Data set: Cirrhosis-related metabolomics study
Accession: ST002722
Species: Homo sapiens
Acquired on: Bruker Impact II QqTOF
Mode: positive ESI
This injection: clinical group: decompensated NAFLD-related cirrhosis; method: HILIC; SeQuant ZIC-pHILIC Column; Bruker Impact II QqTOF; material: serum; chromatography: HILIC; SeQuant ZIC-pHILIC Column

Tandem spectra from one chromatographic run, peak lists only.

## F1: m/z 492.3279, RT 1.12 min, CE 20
<peaks>
#1 475.2970:999
#2 363.1731:699
#3 419.2344:457
#4 476.3042:305
</peaks>

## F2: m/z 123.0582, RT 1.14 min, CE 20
<peaks>
#1 122.0974:999
</peaks>

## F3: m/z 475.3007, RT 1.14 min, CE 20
<peaks>
#1 363.1741:999
#2 475.2978:955
</peaks>

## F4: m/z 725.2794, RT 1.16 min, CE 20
<peaks>
#1 475.2980:999
#2 419.2340:467
#3 476.3063:298
#4 363.1748:214
#5 725.2880:207
</peaks>

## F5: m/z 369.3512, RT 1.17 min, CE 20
<peaks>
#1 369.3534:999
#2 95.0858:371
</peaks>

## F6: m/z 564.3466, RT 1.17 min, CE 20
<peaks>
#1 90.0553:999
#2 475.2956:951
#3 363.1750:625
</peaks>

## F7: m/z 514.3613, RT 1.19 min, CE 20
<peaks>
#1 417.3708:999
</peaks>

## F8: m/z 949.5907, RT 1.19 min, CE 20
<peaks>
#1 475.2984:999
#2 949.5869:362
#3 476.3034:353
#4 419.2347:187
#5 473.9578:74
</peaks>

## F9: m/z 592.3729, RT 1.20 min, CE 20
<peaks>
#1 118.0864:999
#2 114.0673:483
#3 116.0722:483
#4 510.4390:461
</peaks>

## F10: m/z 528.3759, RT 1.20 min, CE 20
<peaks>
#1 511.3473:999
#2 114.0668:626
</peaks>

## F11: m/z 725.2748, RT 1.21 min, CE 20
<peaks>
#1 475.2966:999
#2 419.2362:497
#3 476.3059:339
#4 363.1732:322
</peaks>

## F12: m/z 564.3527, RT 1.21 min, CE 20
<peaks>
#1 475.3068:999
</peaks>

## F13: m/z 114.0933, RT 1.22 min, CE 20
<peaks>
#1 114.0669:999
</peaks>

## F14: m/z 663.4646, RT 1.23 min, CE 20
<peaks>
#1 663.4554:999
#2 607.3924:739
#3 584.4725:579
#4 551.3312:432
</peaks>

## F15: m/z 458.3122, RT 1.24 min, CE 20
<peaks>
#1 361.3321:999
#2 151.0975:515
#3 363.3119:424
#4 403.2010:356
</peaks>

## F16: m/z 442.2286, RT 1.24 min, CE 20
<peaks>
#1 327.2330:999
#2 347.3156:321
#3 328.2355:308
#4 198.9932:265
#5 71.0855:242
</peaks>

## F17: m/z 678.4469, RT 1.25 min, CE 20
<peaks>
#1 663.4556:999
#2 664.4586:326
#3 598.4904:280
#4 607.3928:256
#5 599.4993:114
</peaks>

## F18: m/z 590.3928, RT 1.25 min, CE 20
<peaks>
#1 114.0666:999
#2 510.4383:700
</peaks>

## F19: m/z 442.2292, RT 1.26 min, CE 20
<peaks>
#1 327.2327:999
#2 328.2341:280
#3 71.0861:216
#4 347.3152:172
</peaks>

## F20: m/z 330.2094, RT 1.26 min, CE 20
<peaks>
#1 91.0545:999
</peaks>

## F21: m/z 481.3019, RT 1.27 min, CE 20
<peaks>
#1 463.2898:999
#2 369.3487:771
#3 365.3227:628
</peaks>

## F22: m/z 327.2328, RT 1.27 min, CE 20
<peaks>
#1 91.0546:999
</peaks>

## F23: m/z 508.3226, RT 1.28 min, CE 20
<peaks>
#1 491.2930:999
</peaks>

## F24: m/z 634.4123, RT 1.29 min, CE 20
<peaks>
#1 554.4586:999
</peaks>

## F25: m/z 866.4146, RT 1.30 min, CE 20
<peaks>
#1 442.2280:999
#2 327.2336:561
#3 443.2293:224
#4 444.2387:160
#5 328.2375:122
#6 362.2707:109
</peaks>

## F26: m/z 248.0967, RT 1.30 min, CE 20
<peaks>
#1 246.2061:999
</peaks>

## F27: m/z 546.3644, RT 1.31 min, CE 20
<peaks>
#1 466.4127:999
#2 449.3852:918
</peaks>

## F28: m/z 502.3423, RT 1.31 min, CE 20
<peaks>
#1 405.3582:999
</peaks>

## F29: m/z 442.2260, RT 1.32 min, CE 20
<peaks>
#1 327.2325:999
#2 328.2357:290
#3 159.1168:123
#4 309.2226:119
#5 329.2474:118
#6 147.1166:72
#7 347.3190:55
#8 442.2220:48
</peaks>

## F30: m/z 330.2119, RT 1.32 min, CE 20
<peaks>
#1 91.0544:999
</peaks>

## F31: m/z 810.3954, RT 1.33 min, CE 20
<peaks>
#1 442.2262:999
#2 327.2322:928
#3 328.2344:235
#4 443.2280:207
</peaks>

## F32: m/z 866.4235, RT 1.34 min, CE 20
<peaks>
#1 442.2269:999
#2 327.2325:803
#3 443.2306:244
#4 328.2376:153
#5 444.2336:145
#6 362.2710:127
#7 786.4651:75
#8 329.2473:74
#9 866.4243:65
</peaks>

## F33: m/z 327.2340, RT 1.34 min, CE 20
<peaks>
#1 327.2343:999
</peaks>

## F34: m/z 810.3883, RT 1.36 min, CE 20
<peaks>
#1 442.2284:999
#2 327.2328:863
#3 443.2274:265
#4 328.2373:197
</peaks>

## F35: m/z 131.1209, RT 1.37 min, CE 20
<peaks>
#1 86.0978:999
#2 89.0707:623
</peaks>

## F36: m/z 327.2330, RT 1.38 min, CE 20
<peaks>
#1 327.2322:999
</peaks>

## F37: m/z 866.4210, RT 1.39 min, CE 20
<peaks>
#1 442.2268:999
#2 327.2325:653
#3 443.2310:248
#4 362.2710:187
#5 328.2342:155
#6 444.2282:76
</peaks>

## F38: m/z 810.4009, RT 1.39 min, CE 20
<peaks>
#1 442.2275:999
#2 327.2322:519
#3 443.2303:228
#4 328.2348:137
#5 444.2209:87
</peaks>

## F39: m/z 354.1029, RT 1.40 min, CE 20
<peaks>
#1 354.1024:999
#2 274.1442:704
</peaks>

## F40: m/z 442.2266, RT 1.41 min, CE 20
<peaks>
#1 327.2321:999
#2 328.2355:274
#3 159.1170:98
#4 309.2227:87
#5 329.2481:64
</peaks>

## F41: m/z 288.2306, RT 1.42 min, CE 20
<peaks>
#1 253.1958:999
</peaks>

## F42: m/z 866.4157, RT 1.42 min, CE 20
<peaks>
#1 442.2261:999
#2 327.2330:677
#3 443.2307:317
#4 444.2330:131
#5 328.2355:120
#6 362.2715:102
</peaks>

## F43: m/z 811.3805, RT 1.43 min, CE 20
<peaks>
#1 327.2340:999
#2 442.2291:857
#3 443.2333:317
#4 328.2381:275
#5 362.2720:154
</peaks>

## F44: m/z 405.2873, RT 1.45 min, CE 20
<peaks>
#1 126.0221:999
#2 388.2510:434
#3 390.2701:430
</peaks>

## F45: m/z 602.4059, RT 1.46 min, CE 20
<peaks>
#1 602.4090:999
</peaks>

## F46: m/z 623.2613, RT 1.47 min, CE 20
<peaks>
#1 236.0605:999
</peaks>

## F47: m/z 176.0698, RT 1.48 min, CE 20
<peaks>
#1 108.0449:999
</peaks>

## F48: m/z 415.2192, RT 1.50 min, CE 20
<peaks>
#1 119.0870:999
</peaks>

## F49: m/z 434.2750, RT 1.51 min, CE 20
<peaks>
#1 119.0859:999
#2 155.0115:268
#3 135.0798:264
#4 415.2139:243
</peaks>

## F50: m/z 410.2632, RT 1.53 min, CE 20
<peaks>
#1 393.2431:999
#2 155.0107:624
</peaks>

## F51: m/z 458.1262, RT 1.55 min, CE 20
<peaks>
#1 236.0595:999
#2 253.0853:889
#3 234.0445:657
</peaks>

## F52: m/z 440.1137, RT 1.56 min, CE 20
<peaks>
#1 206.0478:999
#2 327.2303:712
#3 218.0472:582
#4 223.0750:495
</peaks>

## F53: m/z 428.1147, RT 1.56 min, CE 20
<peaks>
#1 206.0486:999
#2 223.0752:694
#3 207.0519:97
</peaks>

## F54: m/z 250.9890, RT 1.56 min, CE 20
<peaks>
#1 223.9755:999
</peaks>

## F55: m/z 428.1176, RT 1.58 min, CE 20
<peaks>
#1 206.0484:999
#2 223.0744:548
#3 207.0512:82
#4 208.0510:40
</peaks>

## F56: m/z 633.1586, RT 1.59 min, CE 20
<peaks>
#1 223.0748:999
#2 206.0480:560
#3 428.1165:159
#4 224.0791:96
#5 411.0880:92
#6 225.0719:54
</peaks>

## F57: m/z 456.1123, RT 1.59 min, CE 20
<peaks>
#1 234.0435:999
#2 206.0476:737
#3 236.0575:626
</peaks>

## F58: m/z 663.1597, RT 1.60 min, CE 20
<peaks>
#1 223.0747:999
#2 251.0708:689
#3 206.0483:519
#4 234.0426:450
#5 253.0849:382
#6 236.0597:321
#7 456.1078:184
</peaks>

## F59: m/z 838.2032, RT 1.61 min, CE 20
<peaks>
#1 223.0741:999
#2 428.1170:869
#3 429.1178:176
#4 206.0485:173
#5 633.1597:167
#6 411.0906:129
#7 430.1120:112
#8 224.0781:85
#9 225.0694:41
#10 634.1510:40
</peaks>

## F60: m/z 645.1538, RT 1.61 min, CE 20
<peaks>
#1 223.0737:999
#2 235.0756:503
#3 206.0483:454
</peaks>

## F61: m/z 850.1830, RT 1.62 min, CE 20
<peaks>
#1 223.0754:999
#2 428.1184:830
#3 440.1161:357
#4 235.0754:274
#5 206.0470:239
#6 411.0954:232
#7 429.1193:190
</peaks>

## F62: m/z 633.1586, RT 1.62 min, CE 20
<peaks>
#1 223.0748:999
#2 206.0484:571
#3 428.1177:149
#4 224.0782:104
#5 411.0888:89
#6 207.0510:49
#7 225.0719:48
#8 429.1187:31
#9 208.0468:29
#10 430.1179:27
</peaks>

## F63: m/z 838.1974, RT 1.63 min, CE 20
<peaks>
#1 223.0749:999
#2 428.1171:765
#3 411.0892:194
#4 429.1181:177
#5 206.0478:157
#6 633.1595:145
#7 224.0796:93
#8 430.1094:79
#9 634.1642:62
#10 225.0703:46
#11 635.1540:34
#12 616.1301:30
</peaks>
